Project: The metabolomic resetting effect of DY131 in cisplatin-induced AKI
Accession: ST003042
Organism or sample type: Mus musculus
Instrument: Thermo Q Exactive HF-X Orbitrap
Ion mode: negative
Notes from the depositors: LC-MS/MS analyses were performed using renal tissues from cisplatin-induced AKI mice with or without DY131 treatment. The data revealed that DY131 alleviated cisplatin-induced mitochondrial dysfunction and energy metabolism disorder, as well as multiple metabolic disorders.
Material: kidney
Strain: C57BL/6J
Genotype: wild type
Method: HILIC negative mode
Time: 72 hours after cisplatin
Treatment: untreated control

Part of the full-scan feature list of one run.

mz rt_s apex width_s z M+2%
867.591 132 7.6e4 11 - -
185.081 132 4.0e4 22 - -
112.014 133 2.2e5 6 - -
183.015 133 2.1e5 14 - -
157.959 133 8.4e4 14 - -
215.041 133 6.6e4 8 - -
170.081 133 6.0e4 8 - -
204.069 134 1.7e5 17 - -
96.008 134 1.5e5 64 - -
172.035 134 1.4e5 8 - -
156.004 134 5.1e4 15 - -
249.062 134 3.9e4 9 - -
298.155 134 3.3e4 6 - -
173.117 135 2.1e5 12 - -
820.600 135 1.1e5 37 - -
210.149 135 4.6e4 14 - -
218.068 135 3.8e4 7 - -
773.531 135 3.5e4 8 - -
160.039 135 3.3e4 9 - -
278.052 137 1.2e5 16 - -
80.964 138 1.8e5 20 - -
279.035 139 4.0e4 12 - -
744.552 139 3.6e4 16 - -
85.003 139 1.7e5 28 - -
846.621 139 9.6e4 25 - -
326.187 139 4.6e4 54 - -
169.011 139 4.6e4 8 - -
251.115 139 4.1e4 31 - -
741.525 140 1.0e5 30 - -
226.012 140 9.6e4 35 - -
265.056 140 9.1e4 15 - -
261.007 140 5.2e4 11 - -
712.492 140 3.3e4 18 - -
250.946 140 2.7e4 5 - -
790.563 141 1.2e5 16 - -
86.024 141 9.8e4 119 - -
254.176 141 3.8e4 10 - -
717.528 141 2.4e4 16 - -
268.130 141 2.2e4 11 - -
214.107 141 2.1e4 9 - -
